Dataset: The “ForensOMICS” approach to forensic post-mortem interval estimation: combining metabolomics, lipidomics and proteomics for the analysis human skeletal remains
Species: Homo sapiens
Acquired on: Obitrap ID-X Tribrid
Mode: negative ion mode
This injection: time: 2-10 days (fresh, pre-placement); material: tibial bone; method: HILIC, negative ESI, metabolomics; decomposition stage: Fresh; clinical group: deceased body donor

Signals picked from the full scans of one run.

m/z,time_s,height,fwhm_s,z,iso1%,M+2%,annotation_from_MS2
822.574,592,1.9e5,5,1,49,-,
650.607,593,2.6e6,5,1,45,11,
734.589,594,1.1e6,5,1,46,11,
780.578,594,8.0e5,5,1,50,16,
718.633,594,3.2e5,6,1,46,-,
666.602,594,2.4e7,5,1,47,12,C41H80NO5-
656.573,594,3.6e6,5,1,45,34,
1009.787,595,4.9e5,18,1,68,-,
1035.803,596,5.7e5,16,1,66,28,
895.676,596,2.1e5,10,1,61,45,
705.612,596,1.8e5,5,-,-,-,
873.703,596,3.0e5,5,1,61,22,
905.705,597,9.9e5,11,1,62,22,
698.627,597,1.9e5,4,1,45,-,
921.695,600,7.2e5,12,1,61,44,
931.721,601,4.9e6,10,1,62,24,
957.736,602,8.4e6,9,1,64,25,
706.633,602,1.0e6,4,1,47,10,
947.707,602,9.4e5,11,1,77,52,
1019.808,602,5.0e5,14,1,70,24,
993.793,602,4.0e5,13,1,73,22,
974.727,602,2.1e5,13,-,-,-,
981.735,602,3.2e5,33,1,77,-,
405.266,604,7.9e5,16,-,-,-,
695.636,604,6.1e5,4,1,22,4,
668.617,607,9.0e5,5,1,39,11,C41H82NO5-
1007.750,607,1.5e5,16,-,-,-,
712.643,608,4.0e5,5,1,48,13,C42H85NO4 [M+HCOO]-
755.460,608,2.0e5,72,1,59,-,
941.740,610,2.0e5,11,1,65,20,
664.622,611,4.5e5,5,1,50,11,
710.627,611,2.8e5,5,1,46,-,C43H84NO6-
697.607,611,4.0e5,6,1,42,12,
680.617,612,8.4e6,5,1,46,12,C42H82NO5-
670.589,612,1.6e6,6,1,46,36,
748.604,612,3.8e5,5,1,54,12,C43H83NNaO7-
794.594,612,2.7e5,5,-,-,-,
945.736,613,2.2e5,11,1,61,-,
887.718,613,2.0e5,6,1,51,19,SM 44:1;O2; C49H99N2O6P [M+HCOO]-
676.622,619,1.8e5,5,1,53,-,
923.708,621,8.4e5,10,1,60,42,
907.720,622,5.4e5,9,1,63,21,
682.633,623,2.4e5,5,1,52,10,
950.726,624,6.8e5,13,-,-,-,
933.736,624,5.0e6,10,1,59,20,
720.648,625,1.0e6,5,1,50,12,
652.622,625,2.0e5,5,1,42,-,
406.268,625,1.8e5,21,1,12,-,
959.751,625,8.2e6,10,1,65,23,
805.620,625,2.4e6,70,1,65,29,
763.573,625,1.9e6,88,1,60,28,
877.659,625,1.7e6,179,1,69,36,
949.723,625,9.1e5,13,-,-,-,
835.612,625,8.5e5,148,1,69,-,
951.725,625,4.7e5,13,1,51,-,
954.649,625,2.2e5,13,-,-,-,
976.743,625,2.0e5,13,-,-,-,
833.651,625,1.9e5,15,1,53,-,
912.602,625,1.8e5,20,1,66,32,
791.605,625,1.7e5,98,1,68,-,
937.626,625,1.6e5,12,1,73,48,
983.750,626,4.3e5,32,1,60,-,
1010.770,626,1.6e5,15,-,-,-,
985.764,626,3.1e5,25,-,-,-,
678.638,627,3.1e6,5,1,49,13,
694.633,627,4.3e7,5,1,48,12,C43H84NO5-
684.604,627,3.6e6,5,1,46,36,
762.620,627,1.3e6,5,1,50,12,C44H85NNaO7-
711.623,627,8.7e5,5,1,45,14,
808.612,627,7.6e5,5,1,61,19,
648.625,627,2.9e5,4,1,44,15,
733.643,627,2.3e5,5,1,49,-,
824.590,627,1.9e5,5,1,50,-,
955.648,627,1.5e5,24,1,69,-,
837.614,629,3.0e5,148,1,39,-,
986.769,629,1.9e5,25,-,-,-,
947.751,635,1.5e5,10,-,-,-,
943.756,637,1.8e5,9,-,-,-,
696.648,638,6.5e5,5,1,47,12,
708.648,643,1.1e6,5,1,48,13,
698.619,643,3.2e5,5,1,50,34,
925.723,645,2.4e5,13,-,-,-,
936.754,646,3.5e5,16,-,-,-,
953.739,648,2.2e5,14,1,56,16,
961.767,650,1.4e6,14,1,66,24,
951.738,650,4.5e5,14,1,75,-,
978.758,650,1.6e5,14,1,59,-,
987.782,651,3.2e5,16,1,67,-,
831.560,653,2.1e5,81,-,-,-,
753.544,656,3.1e5,49,1,58,52,
680.653,656,1.8e5,6,1,55,14,
722.664,658,6.6e5,5,1,50,16,C45H88NO5-
712.635,658,2.9e5,5,1,51,36,
846.751,670,2.0e5,5,1,58,18,
514.891,673,2.6e5,84,-,-,-,
367.242,679,6.0e5,79,-,-,-,
797.591,679,3.1e5,42,1,48,19,
582.878,679,1.8e5,83,-,-,-,
869.630,679,1.6e5,28,1,62,-,
868.633,680,1.8e5,35,-,-,-,
